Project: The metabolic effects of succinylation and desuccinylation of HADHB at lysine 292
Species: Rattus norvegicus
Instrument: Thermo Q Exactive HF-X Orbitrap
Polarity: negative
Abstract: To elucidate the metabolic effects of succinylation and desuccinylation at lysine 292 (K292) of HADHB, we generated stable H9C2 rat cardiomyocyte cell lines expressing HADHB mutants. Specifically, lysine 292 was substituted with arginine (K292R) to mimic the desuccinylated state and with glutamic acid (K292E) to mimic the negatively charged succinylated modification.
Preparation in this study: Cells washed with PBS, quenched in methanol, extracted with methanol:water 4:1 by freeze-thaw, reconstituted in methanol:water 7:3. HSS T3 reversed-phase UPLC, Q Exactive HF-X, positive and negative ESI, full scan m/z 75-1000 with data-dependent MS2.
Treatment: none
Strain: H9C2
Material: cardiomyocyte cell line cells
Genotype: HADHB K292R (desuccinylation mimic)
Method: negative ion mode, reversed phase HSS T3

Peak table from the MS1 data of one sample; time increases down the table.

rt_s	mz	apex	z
514	181.0512	7.5e5	-
514	187.0618	7.4e5	-
514	189.0775	7.2e5	-
514	123.0554	6.6e5	-
514	224.0934	6.1e5	-
514	96.0081	6.1e5	-
514	250.0844	5.4e5	-
514	202.0729	5.0e5	-
514	197.0825	4.9e5	-
514	123.9008	4.6e5	-
514	195.0665	4.5e5	-
514	185.0571	4.2e5	-
515	93.0082	1.4e6	-
515	201.9565	6.0e5	-
515	232.9750	5.1e5	-
515	97.0397	4.4e5	-
516	297.2801	3.6e6	1
516	296.2584	2.1e6	1
516	597.0940	6.6e5	-
516	233.1536	5.4e5	-
516	761.5779	5.3e5	-
516	408.3128	4.7e5	-
516	85.0032	4.4e5	-
517	141.0158	1.6e6	-
517	311.2949	9.9e5	-
517	421.3683	8.9e5	1
517	234.9753	8.7e5	-
517	221.0815	4.3e5	-
517	299.0264	1.6e6	-
517	425.2018	7.7e5	-
517	147.0837	5.4e5	-
517	299.2411	4.6e5	-
518	137.0233	5.6e5	-
519	136.8908	3.3e6	-
519	135.8939	1.2e6	-
519	795.1488	1.0e6	-
519	796.1488	8.6e5	-
519	174.0401	5.6e5	-
520	92.0242	5.6e6	-
520	118.0397	5.4e6	-
520	132.0555	5.4e6	-
520	171.0667	4.9e6	-
520	121.0506	4.2e6	-
520	120.0556	4.2e6	-
520	213.0887	4.1e6	-
520	116.0241	3.9e6	-
520	198.0783	3.9e6	-
520	159.0669	3.6e6	-
520	225.0887	3.5e6	-
520	147.0666	3.4e6	-
520	91.0292	3.2e6	-
520	163.0615	3.2e6	-
520	184.0621	3.0e6	-
520	134.0348	3.0e6	-
520	109.0396	2.6e6	-
520	158.0461	2.4e6	-
520	205.0727	2.2e6	-
520	124.0505	2.1e6	-
520	367.3211	2.1e6	1
520	108.0194	2.1e6	-
520	237.0896	2.0e6	-
520	144.0561	1.9e6	-
520	148.0509	1.9e6	-
520	210.0776	1.8e6	-
520	143.0350	1.7e6	-
520	200.0934	1.7e6	-
520	173.0820	1.6e6	-
520	183.0665	1.6e6	-
520	160.0618	1.6e6	-
520	173.0458	1.4e6	-
520	105.0445	1.4e6	-
520	161.0825	1.3e6	-
520	175.0617	1.3e6	-
520	169.0510	1.2e6	-
520	94.0036	1.2e6	-
520	148.0617	1.1e6	-
520	120.0192	1.1e6	-
520	136.0505	1.1e6	-
520	187.0617	1.1e6	-
520	149.0459	1.0e6	-
520	423.3836	8.8e5	-
520	95.0240	7.8e5	-
520	177.0777	7.8e5	-
520	110.0350	7.4e5	-
520	185.0451	6.5e5	-
520	99.0189	5.4e5	-
520	427.2982	2.4e6	-
520	122.0352	2.1e6	-
520	284.2524	1.9e6	-
520	135.0298	1.9e6	-
520	446.3762	1.4e6	1
520	161.0457	1.3e6	-
520	147.0298	1.1e6	-
520	869.1880	6.1e5	-
520	867.1832	5.9e5	-
520	585.4569	4.9e5	-
520	148.9924	4.7e5	-
520	398.3094	4.5e5	-
521	474.3608	2.7e6	-
521	337.2745	1.6e6	-
521	817.5017	1.2e6	-
521	384.1911	1.2e6	-
521	774.5352	1.2e6	-
521	402.1624	9.7e5	-
521	677.4891	6.3e5	-
521	546.4187	4.6e5	-
521	384.2944	4.4e5	-
521	602.5108	4.2e5	-
522	146.9958	9.5e5	-
522	495.3510	9.1e5	-
522	327.2899	7.3e5	-
522	344.2873	6.4e5	-
522	338.2525	5.4e5	-
523	356.2631	3.0e6	1
523	377.2818	1.9e6	-
523	314.2510	1.0e6	-
523	599.0709	7.6e5	-
523	659.0388	6.7e5	-
523	132.8993	6.5e5	-
523	115.0025	5.6e5	-
523	309.2435	5.0e5	-
523	153.8677	4.9e5	-
524	601.5192	1.5e6	-
524	133.0131	9.0e5	-
524	409.2760	4.7e5	-
524	367.3583	5.8e6	-
524	473.2810	3.7e6	-
524	379.3204	3.2e6	-
524	343.2847	2.5e6	-
524	371.0649	2.2e6	-
524	351.3273	2.0e6	-
524	295.2633	2.0e6	-
524	819.5134	1.9e6	-
524	418.2975	1.7e6	-
524	297.2781	1.7e6	-
524	444.3137	1.6e6	-
524	793.5026	1.5e6	-
524	311.2942	1.4e6	-
524	225.0069	8.7e5	-
524	295.2276	6.8e5	-
525	483.2749	5.9e6	1
525	772.5249	5.6e6	1
525	201.9563	3.5e6	-
525	287.9932	3.1e6	-
525	738.5119	2.7e6	-
525	401.3271	1.8e6	-
525	769.5019	1.7e6	-
525	771.5224	1.0e6	-
525	714.5114	9.6e5	-
525	745.5016	7.6e5	-
525	100.0029	6.3e5	-
525	80.2793	6.1e5	-
526	764.5299	5.9e6	-
526	134.8640	5.5e6	-
526	132.8668	5.0e6	-
526	317.9763	4.8e6	-
526	762.5148	4.3e6	-
526	817.5771	3.3e6	1
526	269.2488	3.3e6	-
526	500.2752	3.2e6	-
526	313.9821	2.9e6	-
526	417.3213	2.5e6	-
526	318.9736	2.5e6	-
526	842.5963	2.2e6	-
526	866.5940	2.0e6	1
526	389.2895	2.0e6	-
526	436.2840	1.9e6	-
526	136.8616	1.8e6	-
526	766.5320	1.6e6	-
526	297.2423	1.5e6	-
526	740.5226	1.5e6	-
526	462.2978	1.3e6	-
526	450.2993	1.1e6	-
526	218.1030	6.3e5	-
526	82.9464	5.6e5	-
527	249.9782	5.5e6	-
527	582.3748	5.2e6	1
527	406.9377	4.3e6	-
527	409.9358	3.4e6	-
527	390.9635	2.7e6	-
527	211.9286	2.5e6	-
527	374.9897	2.2e6	-
527	366.9249	2.1e6	-
527	407.9414	2.0e6	-
527	405.9400	2.0e6	-
527	841.5844	1.8e6	-
527	297.1518	1.7e6	-
527	814.5619	1.7e6	-
527	688.5441	1.6e6	-
527	508.3415	1.3e6	-
527	520.2671	1.3e6	-
527	368.9242	1.2e6	-
527	367.9226	1.1e6	-
527	422.9327	1.1e6	-
527	525.3036	7.2e5	-
527	247.9836	7.2e5	-
527	271.2282	6.9e5	-
527	213.9251	5.7e5	-
527	214.9232	5.4e5	-
527	243.0612	2.8e6	-
527	151.0249	2.4e6	-
527	212.9268	1.8e6	-
527	364.9254	1.5e6	-
527	384.8909	1.4e6	-
527	206.9347	1.1e6	-
527	733.5522	1.0e6	-
527	282.2514	9.9e5	-
527	787.5973	9.4e5	-
527	267.9448	8.8e5	-
527	382.8917	8.1e5	-
527	437.2656	7.9e5	-
527	164.9402	7.2e5	-
527	292.9311	5.4e5	-
528	759.5634	2.2e6	-
528	242.9658	1.1e6	-
528	188.8805	9.6e5	-
528	290.9330	8.9e5	-
528	133.0498	8.1e5	-
528	461.3684	7.6e5	-
528	269.9420	4.8e5	-
528	180.0581	4.6e5	-
529	737.5379	1.8e6	-
529	240.9692	1.7e6	-
529	764.5986	1.6e6	-
529	184.0610	7.0e5	-
529	494.2521	6.3e5	-
529	799.5363	5.8e5	-
530	183.0042	2.8e6	-
530	164.0710	2.6e6	-
530	225.9330	1.3e6	-
530	194.8766	8.8e5	-
530	346.0550	1.8e6	-
530	196.8748	6.2e5	-
531	88.0030	1.5e6	-
531	192.8798	7.3e5	-
531	173.1171	4.9e5	-
532	94.9798	2.3e6	-
532	192.9575	1.6e6	-
532	137.9856	7.2e5	-
532	168.8355	6.8e5	-
532	323.0273	6.3e5	-
532	138.9793	5.6e5	-
532	266.0895	4.5e5	-
532	144.9904	4.3e5	-
533	140.9941	1.7e6	-
533	172.8298	6.8e5	-
533	258.9870	5.4e5	-
533	103.0024	5.3e5	-
533	170.8328	1.0e6	-
533	158.8456	7.6e5	-
533	136.0334	5.5e5	-
534	94.9241	1.6e6	-
534	611.9477	7.5e5	-
535	195.8099	2.6e6	-
535	529.9470	1.5e6	-
535	245.8965	6.8e5	-
535	312.4636	6.1e5	-
535	255.8218	5.7e5	-
535	154.0501	5.3e5	-
535	227.9303	5.2e5	-
535	362.0502	5.1e5	-
535	169.0497	4.6e5	-
535	223.8492	4.3e5	-
536	197.8077	3.3e6	-
536	154.9273	2.0e6	-
536	134.8935	1.9e6	-
536	199.8044	1.5e6	-
536	219.8544	1.2e6	-
536	221.8523	1.1e6	-
536	136.8908	7.8e5	-
536	143.9901	7.8e5	-
536	156.9245	7.0e5	-
536	283.4683	7.0e5	-
536	179.8405	6.5e5	-
536	230.2173	6.3e5	-
536	257.8189	5.8e5	-
536	156.9435	4.6e5	-
536	146.9652	4.9e6	-
536	294.4803	4.3e6	2
536	99.9247	3.3e6	-
536	177.9118	2.4e6	-
536	179.9090	8.6e5	-
536	174.8861	8.3e5	-
536	153.8677	8.1e5	-
536	119.9458	7.9e5	-
536	243.8991	7.4e5	-
536	177.8442	6.0e5	-
536	163.0392	5.1e5	-
536	133.0132	5.0e5	-
536	157.8622	4.9e5	-
537	273.4743	2.6e6	-
537	198.9310	8.3e5	-
537	141.9350	5.9e5	-
537	161.9127	5.4e5	-
537	414.9026	5.4e5	-
538	216.8530	1.9e6	-
538	201.8883	1.0e6	-
538	262.9589	6.9e5	-
538	404.8298	5.8e5	-
538	135.9699	5.0e5	-
539	196.8940	3.1e6	-
539	255.0286	6.7e5	-
539	563.9489	6.6e5	-
539	261.9612	2.8e6	-
539	332.8993	1.8e6	1
539	313.4572	1.5e6	-
539	203.8851	6.8e5	-
539	236.8871	6.5e5	-
539	165.0182	6.4e5	-
539	274.4726	6.2e5	-
539	382.8907	4.3e5	-
540	523.9427	1.1e6	-
540	506.9174	8.0e5	-
540	627.9199	8.0e5	-
540	273.9772	6.7e5	-
541	392.1197	6.5e5	-
541	224.8389	6.1e5	-
542	524.9286	2.9e6	-
542	159.8778	8.2e5	-
542	194.9364	4.1e5	-
542	187.8597	3.7e6	-
542	181.9464	5.5e5	-
542	161.8746	5.1e5	-
542	312.9627	4.4e5	-
542	297.9438	4.4e5	-
543	282.9657	4.3e6	-
543	235.9493	1.6e6	-
543	214.8795	1.5e6	-
543	292.9134	1.3e6	-
543	300.4338	6.3e5	-
543	262.4626	4.9e5	-
543	579.0243	4.6e5	-
543	167.0705	4.2e5	-
544	96.9624	8.9e5	-
544	213.9022	7.1e5	-
545	211.9046	1.5e6	-
545	340.8808	8.3e5	-
545	238.9241	6.6e5	-
545	309.4579	5.3e5	-
545	189.8572	2.3e6	-
545	364.9259	1.9e6	-
545	576.9136	5.9e5	-
545	213.0173	5.3e5	-
545	223.0293	5.0e5	-
545	103.0024	4.3e5	-
546	138.9978	1.6e6	-
546	230.8678	1.0e6	-
546	216.8770	6.2e5	-
546	576.9062	6.0e5	-
546	336.8946	5.5e5	-
546	196.8849	4.7e5	-
547	96.9758	1.0e6	-
547	116.9370	1.0e6	-
547	422.9323	7.8e5	-
547	565.0431	5.7e5	-
547	382.5493	5.1e5	-
547	340.4173	4.7e5	-
547	188.8618	1.0e6	-
547	222.8416	9.2e5	-
547	142.9895	4.8e5	-
547	141.0093	4.6e5	-
547	286.8397	4.2e5	-
548	308.9574	2.6e6	-
548	301.9434	1.0e6	-
548	183.9221	5.0e5	-
549	327.9346	6.6e5	-
550	525.9375	4.3e5	-
550	289.0095	1.9e6	-
550	310.8347	1.1e6	-
551	558.9008	1.1e6	-
551	286.7905	4.7e5	-
552	268.8688	5.1e5	-
552	203.0558	4.5e5	-
552	535.8715	4.2e5	-
553	297.4427	2.1e6	-
555	215.9814	4.3e5	-
555	197.8942	4.2e5	-
556	284.8426	1.0e6	-
557	372.9874	4.2e5	-
558	384.8697	9.1e5	-
559	252.4900	9.0e5	-
559	565.0431	5.4e5	-
559	297.9441	4.7e5	-
560	96.9755	9.8e5	-
560	240.4843	5.0e5	-
562	271.9397	7.3e5	-
563	106.0397	4.7e6	-
563	109.0396	4.0e6	-
563	95.0240	2.0e6	-
563	92.0242	1.1e6	-
563	91.0292	1.0e6	-
563	134.0348	6.3e5	-
563	123.0553	4.5e5	-
563	148.0505	4.4e5	-
563	346.8423	4.4e5	-
565	82.0287	8.8e5	-
565	107.0240	8.8e5	-
566	119.0381	5.5e5	-
570	268.8683	4.9e5	-
574	180.0659	4.4e5	-
575	565.0503	4.4e5	-
578	140.0454	4.1e5	-
580	85.0032	1.3e6	-
588	96.9774	7.1e5	-
592	313.4569	4.2e5	-
